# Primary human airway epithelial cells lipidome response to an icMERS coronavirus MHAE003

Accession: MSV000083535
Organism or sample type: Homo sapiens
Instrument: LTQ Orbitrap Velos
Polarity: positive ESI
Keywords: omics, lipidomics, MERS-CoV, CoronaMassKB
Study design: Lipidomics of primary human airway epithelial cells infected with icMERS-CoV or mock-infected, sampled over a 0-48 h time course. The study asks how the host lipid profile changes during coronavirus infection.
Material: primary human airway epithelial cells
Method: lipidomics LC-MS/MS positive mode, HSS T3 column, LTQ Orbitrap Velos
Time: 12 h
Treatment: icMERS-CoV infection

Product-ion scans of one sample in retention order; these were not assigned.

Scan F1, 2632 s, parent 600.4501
582.5612 (I=100)
583.6671 (I=98)
502.6631 (I=47)
314.3873 (I=33)
513.6166 (I=19)
591.8108 (I=17)
539.5989 (I=17)
564.8971 (I=16)
557.7086 (I=16)
544.5814 (I=15)
360.3048 (I=14)
319.3712 (I=13)
556.7513 (I=13)
541.6075 (I=13)
542.6116 (I=13)
537.6494 (I=10)
515.3892 (I=10)
565.6194 (I=9)
469.5602 (I=9)
476.3203 (I=8)
287.3404 (I=8)
470.5516 (I=8)

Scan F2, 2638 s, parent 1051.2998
1034.0924 (I=100)
1032.8929 (I=54)
931.8795 (I=38)
975.5704 (I=37)
999.0135 (I=34)
870.7892 (I=33)
1015.6754 (I=33)
986.2451 (I=31)
991.5460 (I=29)
703.5984 (I=29)
889.7258 (I=28)
767.6617 (I=26)
966.5677 (I=25)
940.8682 (I=24)
791.8906 (I=23)
847.8010 (I=23)
448.3652 (I=23)
937.9249 (I=22)
465.3764 (I=22)
1011.0439 (I=21)
923.0316 (I=20)
745.6664 (I=20)

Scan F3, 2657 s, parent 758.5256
573.6797 (I=100)
184.1623 (I=52)
617.7606 (I=37)
503.2933 (I=29)
740.8105 (I=24)
281.1562 (I=21)
429.2996 (I=12)
699.7810 (I=9)
341.2682 (I=4)
355.2634 (I=3)
502.3756 (I=3)
616.9272 (I=3)
644.6897 (I=3)
660.6646 (I=3)
476.5603 (I=3)
575.6713 (I=3)
698.8230 (I=2)
390.4138 (I=2)
700.8605 (I=2)
504.3200 (I=2)
282.0319 (I=2)
626.7334 (I=2)

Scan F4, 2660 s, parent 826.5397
808.8470 (I=100)
184.1682 (I=69)
641.7396 (I=19)
739.8447 (I=9)
809.7850 (I=8)
767.8767 (I=7)
685.8782 (I=6)
768.9919 (I=6)
704.0009 (I=5)
185.1389 (I=4)
723.7958 (I=4)
792.9200 (I=4)
799.4989 (I=4)
561.4828 (I=4)
749.8373 (I=4)
818.2089 (I=3)
741.7935 (I=3)
544.6199 (I=3)
777.7806 (I=3)
780.8676 (I=3)
186.1293 (I=3)
774.2595 (I=2)

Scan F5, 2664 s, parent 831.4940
283.0748 (I=100)
549.6472 (I=31)
571.7229 (I=29)
589.6572 (I=7)
822.8733 (I=6)
255.2771 (I=6)
814.4198 (I=5)
284.1128 (I=4)
813.6666 (I=3)
646.8073 (I=2)
256.2457 (I=2)
265.0796 (I=2)

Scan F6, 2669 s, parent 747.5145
729.7593 (I=100)
184.1105 (I=71)
606.6853 (I=31)
562.7580 (I=30)
730.7501 (I=28)
391.4823 (I=22)
339.4165 (I=20)
185.0507 (I=19)
689.7262 (I=17)
688.7424 (I=17)
390.4669 (I=16)
575.7620 (I=13)
687.7396 (I=13)
728.8661 (I=10)
711.7883 (I=10)
649.8989 (I=10)
481.5773 (I=10)
704.3256 (I=9)
409.4751 (I=8)
614.4704 (I=7)
703.2202 (I=7)
635.7719 (I=7)

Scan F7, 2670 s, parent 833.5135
283.0455 (I=100)
573.6527 (I=56)
355.2562 (I=50)
356.1581 (I=27)
815.7610 (I=25)
284.1304 (I=24)
551.7009 (I=23)
285.0148 (I=20)
648.8416 (I=17)
281.1844 (I=14)
572.7683 (I=14)
746.4799 (I=14)
773.8250 (I=13)
591.6378 (I=12)
774.7716 (I=10)
550.6100 (I=9)
491.6535 (I=8)
703.7593 (I=8)
282.1666 (I=6)
571.7335 (I=6)
816.7926 (I=6)
549.7178 (I=6)

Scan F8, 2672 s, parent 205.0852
149.0652 (I=100)
187.2052 (I=24)
150.0510 (I=8)
188.1635 (I=7)
134.1746 (I=7)
146.9986 (I=7)
127.9342 (I=4)
104.0723 (I=3)
99.0937 (I=3)
189.8072 (I=2)
141.1808 (I=2)
148.1531 (I=2)
177.1626 (I=2)

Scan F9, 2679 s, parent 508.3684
490.6542 (I=100)
315.2361 (I=32)
491.5930 (I=20)
489.7122 (I=12)
472.6926 (I=11)
452.5552 (I=8)
463.5644 (I=7)
462.7267 (I=7)
450.4106 (I=5)
449.5451 (I=4)
478.7103 (I=3)
480.7469 (I=3)
336.4044 (I=3)
316.0932 (I=3)
225.1109 (I=3)
466.4692 (I=3)
340.2271 (I=3)
347.4148 (I=3)
465.4282 (I=2)
407.7064 (I=2)
396.7098 (I=2)

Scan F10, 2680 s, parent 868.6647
227.2511 (I=100)
227.9558 (I=11)
851.8806 (I=11)
387.4232 (I=6)
850.7893 (I=6)
359.4288 (I=5)
271.3113 (I=4)
783.6306 (I=2)

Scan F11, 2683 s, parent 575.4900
314.3632 (I=100)
313.3602 (I=65)
315.3376 (I=36)
557.7337 (I=11)
339.4048 (I=10)
244.2901 (I=6)
243.2675 (I=5)
517.5808 (I=5)
286.3133 (I=4)
285.2617 (I=4)
265.2820 (I=3)
556.9135 (I=3)
519.5825 (I=2)
558.6166 (I=2)

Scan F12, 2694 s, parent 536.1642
299.0616 (I=100)
149.0448 (I=62)
281.0511 (I=57)
344.9761 (I=37)
167.0554 (I=24)
359.0284 (I=13)
221.0839 (I=12)
225.0427 (I=10)
415.0362 (I=9)
417.8573 (I=8)
239.0952 (I=7)
223.0633 (I=7)
341.0177 (I=5)
326.9643 (I=5)
283.0303 (I=4)
358.8446 (I=3)
198.1477 (I=3)
355.0717 (I=3)

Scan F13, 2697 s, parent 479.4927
140.0898 (I=100)
434.4500 (I=35)
423.4768 (I=12)
462.4993 (I=9)
460.7620 (I=7)
421.4782 (I=3)
348.6597 (I=2)

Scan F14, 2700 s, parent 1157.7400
255.2793 (I=100)
1141.1973 (I=27)
1140.2756 (I=10)
886.5712 (I=8)
1146.8524 (I=6)
997.7064 (I=5)
1127.6864 (I=4)
1046.3264 (I=4)
1081.8325 (I=4)
387.3655 (I=3)
1068.8860 (I=3)
692.8000 (I=3)
648.0208 (I=3)
975.6481 (I=3)
900.7068 (I=3)
299.3587 (I=3)
527.1899 (I=3)
780.7354 (I=2)
653.6516 (I=2)
853.6426 (I=2)
834.7816 (I=2)
1042.2090 (I=2)

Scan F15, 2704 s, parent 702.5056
184.0897 (I=100)
540.7357 (I=13)

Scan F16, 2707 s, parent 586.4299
569.6078 (I=100)
320.3123 (I=96)
568.7466 (I=67)
530.4453 (I=29)
551.5125 (I=14)
528.6649 (I=12)
567.8770 (I=12)
541.8073 (I=12)
523.7693 (I=11)
554.7998 (I=7)
393.7440 (I=7)
526.5133 (I=7)
454.6678 (I=7)
453.5113 (I=7)
555.6194 (I=6)
211.0936 (I=6)
527.6278 (I=6)
248.2808 (I=6)
293.2206 (I=5)
330.8983 (I=5)
463.3831 (I=5)
540.7195 (I=5)

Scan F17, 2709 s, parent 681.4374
663.7335 (I=100)
184.0961 (I=98)
623.6254 (I=57)
569.6966 (I=54)
625.6120 (I=37)
624.6026 (I=34)
662.7631 (I=29)
664.6829 (I=24)
617.8657 (I=23)
185.1806 (I=19)
583.7426 (I=17)
607.7877 (I=17)
227.2425 (I=16)
621.6894 (I=14)
673.0529 (I=14)
636.7410 (I=13)
635.7492 (I=12)
538.0050 (I=12)
523.7576 (I=12)
618.7927 (I=11)
645.7848 (I=10)
341.6887 (I=10)

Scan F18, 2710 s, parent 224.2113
138.1724 (I=100)
138.9973 (I=10)
141.1637 (I=8)
208.1565 (I=6)
168.1855 (I=5)
116.0178 (I=3)
142.0945 (I=2)

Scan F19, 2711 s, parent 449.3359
431.5074 (I=100)
123.0386 (I=9)
393.3924 (I=7)
432.4765 (I=6)
151.1425 (I=5)
433.3146 (I=5)
109.1440 (I=5)
404.1137 (I=4)
407.4797 (I=4)
137.0571 (I=4)
165.2071 (I=3)
430.7125 (I=3)
149.1754 (I=3)
177.2057 (I=3)
365.4241 (I=3)
219.2665 (I=3)
349.4208 (I=2)
249.3046 (I=2)
406.3614 (I=2)

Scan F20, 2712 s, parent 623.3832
511.2608 (I=100)
455.1981 (I=62)
567.3233 (I=25)
399.1356 (I=9)

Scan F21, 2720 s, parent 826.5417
808.8663 (I=100)
184.1526 (I=38)
641.8141 (I=15)
763.4717 (I=13)
769.2136 (I=13)
809.8496 (I=12)
767.9097 (I=10)
496.4723 (I=10)
626.5029 (I=9)
740.7145 (I=9)
742.2413 (I=9)
735.9563 (I=8)
732.9219 (I=8)
731.4904 (I=8)
560.8378 (I=8)
792.9858 (I=7)
704.9396 (I=6)
599.8188 (I=6)
506.7189 (I=6)
525.6349 (I=6)
557.7835 (I=6)
390.4802 (I=5)

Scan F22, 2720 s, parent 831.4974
283.0622 (I=100)
571.6276 (I=35)
549.6377 (I=33)
283.8719 (I=5)
589.6677 (I=5)
265.1088 (I=2)
813.7247 (I=2)

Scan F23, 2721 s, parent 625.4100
607.6015 (I=100)
533.5062 (I=44)
517.5522 (I=37)
515.5107 (I=30)
569.5110 (I=13)
251.2268 (I=10)
411.4685 (I=9)
341.2647 (I=8)
503.5445 (I=6)
568.5527 (I=4)

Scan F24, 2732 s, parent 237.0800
195.0359 (I=100)
116.9680 (I=52)
237.0829 (I=14)
134.9785 (I=7)
152.9891 (I=2)

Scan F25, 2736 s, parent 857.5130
283.1483 (I=100)
597.7312 (I=76)
575.7479 (I=47)
283.8658 (I=15)
615.7367 (I=10)
265.1313 (I=3)
839.6191 (I=2)
598.6235 (I=2)

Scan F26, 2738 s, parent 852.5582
287.1586 (I=100)
834.7111 (I=75)
793.8617 (I=30)
472.5710 (I=26)
597.8634 (I=26)
534.6100 (I=23)
678.2439 (I=23)
433.1647 (I=21)
804.8828 (I=19)
621.9839 (I=19)
765.8727 (I=18)
822.6672 (I=18)
583.8623 (I=18)
622.8461 (I=17)
722.5985 (I=16)
592.5164 (I=15)
792.7152 (I=14)
281.3217 (I=14)
549.7762 (I=13)
530.4015 (I=13)
605.8894 (I=12)
575.6686 (I=11)

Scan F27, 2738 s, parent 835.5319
817.8319 (I=100)
575.7997 (I=62)
776.8220 (I=40)
748.8209 (I=31)
553.6858 (I=29)
499.4249 (I=26)
479.4346 (I=26)
506.3842 (I=23)
480.5028 (I=23)
357.3099 (I=23)
762.5366 (I=22)
505.4584 (I=22)
481.5200 (I=19)
356.2277 (I=18)
497.3835 (I=18)
803.8551 (I=16)
282.3065 (I=15)
581.5403 (I=15)
643.9379 (I=14)
775.8926 (I=13)
750.7275 (I=12)
641.7828 (I=11)

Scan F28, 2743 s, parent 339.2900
95.1320 (I=100)
135.1373 (I=91)
123.1048 (I=58)
81.1177 (I=46)
111.0726 (I=45)
177.2239 (I=43)
83.0948 (I=37)
297.2799 (I=16)
209.1816 (I=13)
266.2378 (I=13)
199.2194 (I=10)
248.2118 (I=9)
123.8511 (I=7)

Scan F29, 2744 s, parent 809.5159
791.8594 (I=100)
184.1689 (I=72)
801.0747 (I=71)
724.8519 (I=47)
668.6777 (I=47)
624.7531 (I=40)
750.8291 (I=30)
794.4501 (I=17)
774.7054 (I=14)
775.7977 (I=13)
749.6780 (I=10)
527.6760 (I=10)
653.8286 (I=10)
777.6886 (I=9)
497.5885 (I=8)
724.2220 (I=8)
479.2127 (I=8)
706.9073 (I=7)
751.9236 (I=7)
571.8445 (I=7)
763.8564 (I=7)
553.6951 (I=7)

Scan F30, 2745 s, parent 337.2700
123.1644 (I=100)
135.1565 (I=84)
161.1860 (I=67)
111.1194 (I=59)
179.2088 (I=38)
320.3298 (I=32)
105.1014 (I=27)
264.2226 (I=26)
277.2987 (I=23)
280.0219 (I=19)
161.8537 (I=18)
223.2492 (I=18)

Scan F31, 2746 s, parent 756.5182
738.7803 (I=100)
669.6801 (I=80)
549.6619 (I=57)
208.1317 (I=55)
615.7520 (I=44)
682.8685 (I=27)
571.7979 (I=27)
658.7517 (I=26)
337.3867 (I=15)
739.6683 (I=14)
697.9214 (I=13)
602.7465 (I=13)
721.6145 (I=9)
664.7285 (I=9)
711.6863 (I=9)
698.7988 (I=8)
681.7812 (I=7)
589.8501 (I=7)
584.8071 (I=5)
209.1510 (I=5)
720.9320 (I=4)
571.0430 (I=4)

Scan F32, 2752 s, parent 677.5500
184.0732 (I=100)
185.0767 (I=26)
186.0777 (I=12)
124.9998 (I=2)

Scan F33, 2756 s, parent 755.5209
737.7316 (I=100)
681.7001 (I=43)
337.4007 (I=33)
339.4013 (I=31)
697.8146 (I=22)
663.6855 (I=14)
601.6931 (I=11)
614.7173 (I=7)
583.6804 (I=6)
696.7993 (I=5)
419.4543 (I=5)
577.4854 (I=5)
555.6260 (I=4)
719.9146 (I=3)
738.7462 (I=3)
365.4388 (I=3)
576.7645 (I=3)
578.1171 (I=3)
569.5460 (I=3)
417.4594 (I=3)
527.6268 (I=3)
509.6116 (I=3)

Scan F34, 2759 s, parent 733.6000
184.1414 (I=100)
592.7687 (I=35)
675.8376 (I=27)
185.0687 (I=19)
548.7191 (I=15)
716.8813 (I=13)
716.0851 (I=12)
657.7620 (I=11)
715.3727 (I=9)
496.6724 (I=8)
550.8594 (I=7)
648.6436 (I=7)
722.5872 (I=7)
697.7089 (I=6)
591.8907 (I=5)
661.8700 (I=5)
575.6578 (I=5)
724.1235 (I=4)
574.8429 (I=4)
572.5514 (I=4)
676.7218 (I=4)
547.8147 (I=4)

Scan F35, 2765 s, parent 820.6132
803.8250 (I=100)
802.9177 (I=18)
482.4286 (I=16)
481.3970 (I=15)
256.1211 (I=11)
515.5206 (I=7)
459.4825 (I=7)
487.5145 (I=6)
460.4077 (I=5)
443.4960 (I=2)
593.6171 (I=2)

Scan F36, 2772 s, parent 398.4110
340.1887 (I=100)
369.4006 (I=59)
153.1681 (I=54)
199.1740 (I=42)
382.3998 (I=40)
341.4147 (I=39)
102.1384 (I=32)
279.9853 (I=31)
326.3897 (I=31)
354.7187 (I=30)
321.2921 (I=30)
255.2111 (I=27)
200.2440 (I=25)
311.3141 (I=24)
142.1742 (I=22)
242.2064 (I=22)
351.7188 (I=21)
227.2734 (I=21)
350.7850 (I=20)
310.3549 (I=20)
84.0977 (I=19)

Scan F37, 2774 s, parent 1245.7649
1043.0834 (I=100)
915.3458 (I=76)
716.7747 (I=51)
1063.3121 (I=49)
1104.2756 (I=44)
1132.3400 (I=44)
1115.1964 (I=39)
880.9550 (I=38)
975.0226 (I=35)
607.7559 (I=28)
1203.1561 (I=27)
800.0322 (I=26)
1186.3134 (I=22)
1228.0667 (I=22)
1131.3011 (I=21)
955.1340 (I=19)
896.9636 (I=18)
1002.7924 (I=17)
1116.2719 (I=16)
528.3975 (I=15)
1087.7328 (I=14)
1159.1945 (I=14)

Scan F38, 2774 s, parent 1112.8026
283.2632 (I=100)
227.2004 (I=99)
255.2317 (I=24)
111.0439 (I=2)
99.0440 (I=2)
155.0701 (I=2)

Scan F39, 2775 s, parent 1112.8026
1096.1361 (I=100)
227.2865 (I=75)
415.4178 (I=14)
359.4321 (I=10)
543.6643 (I=9)
531.6135 (I=9)
1094.9768 (I=8)
327.3256 (I=8)
487.5296 (I=7)
587.6179 (I=6)
575.4114 (I=5)
437.4143 (I=4)
675.7953 (I=4)
631.7676 (I=4)
481.4676 (I=3)
399.4397 (I=3)
813.8442 (I=3)
619.5634 (I=3)
541.8052 (I=3)
525.5551 (I=3)
569.7267 (I=3)
913.8323 (I=3)

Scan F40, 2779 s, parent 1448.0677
1361.3396 (I=100)
1405.7512 (I=86)
1329.9333 (I=56)
697.8474 (I=27)
638.7816 (I=26)
1104.0789 (I=23)
1022.0236 (I=23)
865.5692 (I=23)
521.4040 (I=21)
855.7374 (I=20)
1209.9030 (I=19)
1362.1250 (I=18)
1236.0929 (I=16)
1303.1779 (I=15)
772.9700 (I=14)
1396.7570 (I=14)
1249.0831 (I=14)
730.0384 (I=14)
639.5502 (I=14)
713.7705 (I=14)
1169.8477 (I=13)
665.5497 (I=13)

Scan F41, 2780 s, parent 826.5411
808.8293 (I=100)
184.1585 (I=64)
470.4693 (I=27)
767.8094 (I=19)
728.8844 (I=14)
792.9310 (I=12)
809.9457 (I=9)
752.1360 (I=9)
641.7875 (I=8)
643.7894 (I=8)
684.7074 (I=7)
766.7963 (I=7)
790.8026 (I=6)
685.8815 (I=5)
472.3510 (I=5)
815.2186 (I=5)
715.9127 (I=5)
748.7511 (I=5)
632.5994 (I=5)
794.9882 (I=5)
645.9998 (I=4)
694.6989 (I=4)

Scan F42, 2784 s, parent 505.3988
487.5484 (I=100)
447.5295 (I=8)
488.5056 (I=7)
496.9661 (I=7)
469.6644 (I=7)
459.7663 (I=6)
448.5239 (I=5)
473.7041 (I=5)
405.6791 (I=3)
489.1748 (I=2)
251.3170 (I=2)
471.4118 (I=2)

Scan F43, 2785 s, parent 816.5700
184.0731 (I=100)
264.2684 (I=78)
492.4786 (I=10)
282.2788 (I=9)
185.0765 (I=8)
252.2680 (I=7)
476.4757 (I=7)
236.2404 (I=7)
446.5204 (I=5)
147.0580 (I=5)
538.4191 (I=5)
664.6456 (I=5)
185.9489 (I=4)
505.0534 (I=4)
382.1753 (I=4)
125.1533 (I=4)
663.3000 (I=4)
580.7344 (I=4)
681.0799 (I=4)
472.2440 (I=4)
453.1252 (I=4)

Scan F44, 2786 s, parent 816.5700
631.7820 (I=100)
492.7405 (I=66)
474.6985 (I=64)
798.7780 (I=56)
264.3329 (I=44)
799.9445 (I=24)
463.4866 (I=23)
461.4074 (I=21)
184.1370 (I=15)
476.7351 (I=14)
780.7781 (I=13)
697.6823 (I=10)
782.8876 (I=9)
756.7897 (I=6)
534.4614 (I=6)
654.8907 (I=5)
773.9023 (I=5)
761.8892 (I=4)
562.3993 (I=4)
603.7814 (I=4)
758.6412 (I=4)
698.6674 (I=4)

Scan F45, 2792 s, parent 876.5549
481.5258 (I=100)
575.7538 (I=71)
818.8190 (I=62)
547.6134 (I=62)
691.8342 (I=39)
858.7765 (I=31)
817.9105 (I=11)
859.7793 (I=10)
813.5713 (I=9)
819.4602 (I=8)
301.1692 (I=7)
577.7255 (I=7)
482.3539 (I=6)
841.7745 (I=6)
817.1154 (I=6)
622.6261 (I=5)
795.6912 (I=5)
616.6677 (I=5)
842.8323 (I=5)
437.1852 (I=5)
776.7808 (I=5)
599.8199 (I=4)

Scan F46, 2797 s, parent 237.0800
195.0359 (I=100)
116.9680 (I=53)
237.0830 (I=13)
134.9785 (I=7)

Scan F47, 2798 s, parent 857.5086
283.1237 (I=100)
597.7061 (I=78)
575.7034 (I=45)
615.7352 (I=9)
283.8231 (I=5)
839.7482 (I=4)
265.1392 (I=3)
501.4442 (I=2)

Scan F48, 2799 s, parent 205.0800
188.1117 (I=100)
80.9828 (I=67)
96.9363 (I=45)
164.2038 (I=41)
178.2028 (I=39)
177.1463 (I=21)
95.0875 (I=17)
197.1978 (I=12)
140.8177 (I=9)

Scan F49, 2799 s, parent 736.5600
184.0730 (I=100)
551.4926 (I=56)
550.4909 (I=14)
185.0768 (I=12)
549.4936 (I=11)
411.9627 (I=5)
339.3401 (I=5)
273.7127 (I=5)
101.8509 (I=4)
522.3078 (I=4)
187.8065 (I=4)
273.1570 (I=4)
500.4363 (I=4)
264.2923 (I=4)
290.1451 (I=4)
433.3269 (I=4)
246.1395 (I=4)
263.1883 (I=4)
376.2581 (I=4)
310.6865 (I=4)
205.8607 (I=3)
382.3574 (I=3)

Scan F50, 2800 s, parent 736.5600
551.6627 (I=100)
678.7150 (I=17)
550.6874 (I=17)
549.6469 (I=15)
718.6899 (I=7)
390.3759 (I=5)
719.6912 (I=4)
184.2127 (I=3)
677.6689 (I=2)
595.7658 (I=2)
347.3999 (I=2)

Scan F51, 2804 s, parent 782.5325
641.7427 (I=100)
517.5575 (I=47)
764.7275 (I=28)
695.6720 (I=23)
208.1032 (I=19)
575.6902 (I=19)
597.6975 (I=18)
723.7511 (I=18)
697.8245 (I=17)
684.8457 (I=12)
640.6445 (I=8)
700.8259 (I=8)
724.7437 (I=6)
465.5491 (I=5)
184.1515 (I=4)
642.6857 (I=4)
599.7124 (I=3)
426.4107 (I=2)
739.8181 (I=2)

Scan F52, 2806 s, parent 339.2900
247.3033 (I=100)
135.1069 (I=38)
149.1966 (I=27)
163.1937 (I=25)
213.2695 (I=18)
165.1618 (I=16)
227.2721 (I=14)
185.1877 (I=11)
199.1931 (I=10)
248.1011 (I=8)
195.2359 (I=7)
137.1350 (I=7)
107.1361 (I=6)
193.2484 (I=5)
207.2476 (I=5)
223.2846 (I=4)
221.1640 (I=4)
191.9125 (I=4)
125.1471 (I=4)

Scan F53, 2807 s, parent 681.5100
184.0732 (I=100)
185.0769 (I=37)
186.0776 (I=36)
187.0810 (I=5)
125.0000 (I=2)

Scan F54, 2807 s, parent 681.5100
184.1025 (I=100)
185.0857 (I=44)
186.1098 (I=29)
187.0435 (I=4)
663.8735 (I=2)

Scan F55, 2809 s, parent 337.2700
151.1846 (I=100)
123.1222 (I=86)
95.1139 (I=75)
163.1985 (I=72)
161.1724 (I=69)
147.1701 (I=66)
135.0872 (I=63)
121.1362 (I=62)
137.1458 (I=61)
320.3820 (I=61)
175.2255 (I=45)
133.1511 (I=41)
113.1293 (I=23)
105.1363 (I=22)
171.2035 (I=20)
93.0611 (I=20)
211.2708 (I=19)
264.3193 (I=16)
169.0673 (I=14)

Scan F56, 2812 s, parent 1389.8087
1182.7493 (I=100)
1378.4333 (I=62)
797.2197 (I=52)
1372.3734 (I=51)
1102.0459 (I=47)
688.8015 (I=45)
1288.2338 (I=44)
845.6489 (I=38)
328.9408 (I=33)
1104.0980 (I=33)
933.9060 (I=31)
1160.9894 (I=28)
709.6459 (I=25)
1387.9283 (I=25)
700.7648 (I=23)
435.3540 (I=23)
361.2792 (I=23)
1265.4691 (I=21)
367.6645 (I=21)
955.6449 (I=20)
1210.0989 (I=19)
906.7986 (I=18)

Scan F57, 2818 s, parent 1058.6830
572.7719 (I=100)
896.8032 (I=48)
1041.9830 (I=26)
734.8345 (I=18)
554.7119 (I=15)
912.1088 (I=14)
323.3261 (I=13)
1040.9702 (I=13)
1023.2308 (I=10)
763.6978 (I=8)
1000.1803 (I=6)
536.8057 (I=6)
895.8851 (I=6)
629.5541 (I=6)
573.7125 (I=6)
1028.8051 (I=5)
527.3278 (I=5)
808.9615 (I=5)
626.7548 (I=5)
674.0656 (I=4)
813.0856 (I=4)
865.8442 (I=4)

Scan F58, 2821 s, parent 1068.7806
283.2633 (I=100)
227.2005 (I=96)
255.2318 (I=89)
111.0442 (I=3)
155.0703 (I=3)
99.0442 (I=3)
133.0860 (I=3)

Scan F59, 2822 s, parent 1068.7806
283.3221 (I=100)
255.2690 (I=58)
227.2383 (I=33)
1052.0240 (I=16)
1051.3394 (I=4)
531.5635 (I=3)

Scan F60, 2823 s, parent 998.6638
512.6833 (I=100)
837.0380 (I=34)
494.6860 (I=22)
674.8873 (I=22)
836.3588 (I=12)
980.7675 (I=9)
514.1944 (I=5)
981.9054 (I=3)
879.8201 (I=3)
964.0822 (I=3)
941.2665 (I=3)
939.0359 (I=2)
673.9635 (I=2)

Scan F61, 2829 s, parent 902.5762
227.2003 (I=100)
184.0730 (I=28)
817.4896 (I=16)
228.2033 (I=15)
133.0862 (I=10)
283.2625 (I=9)
255.2319 (I=7)
309.2770 (I=7)
342.9110 (I=5)
850.3155 (I=5)
251.0804 (I=5)
441.0775 (I=5)
472.8988 (I=5)
92.9560 (I=5)
654.0550 (I=5)
661.1839 (I=4)
166.8403 (I=4)
349.6873 (I=4)
503.9368 (I=4)
193.8527 (I=4)
576.4186 (I=4)
289.0436 (I=4)

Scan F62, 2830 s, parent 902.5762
884.8070 (I=100)
817.8400 (I=53)
227.2501 (I=39)
718.0015 (I=32)
885.9773 (I=30)
894.0339 (I=19)
844.9410 (I=15)
809.7439 (I=14)
642.7825 (I=14)
740.8848 (I=13)
839.8590 (I=12)
287.1728 (I=11)
842.7051 (I=11)
819.0183 (I=11)
849.9490 (I=10)
883.8688 (I=10)
310.3244 (I=9)
617.6199 (I=9)
575.8506 (I=9)
826.7858 (I=8)
699.7926 (I=8)
559.9062 (I=8)

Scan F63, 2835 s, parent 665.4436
495.2651 (I=100)
497.2726 (I=58)
551.3269 (I=50)
496.2697 (I=33)
184.0740 (I=19)
553.3415 (I=14)
441.2076 (I=13)
607.3939 (I=12)
440.2024 (I=12)
552.3379 (I=11)
347.2570 (I=10)
439.1972 (I=8)
106.9108 (I=7)
207.7844 (I=6)
423.0466 (I=6)
108.8597 (I=6)
185.0783 (I=6)
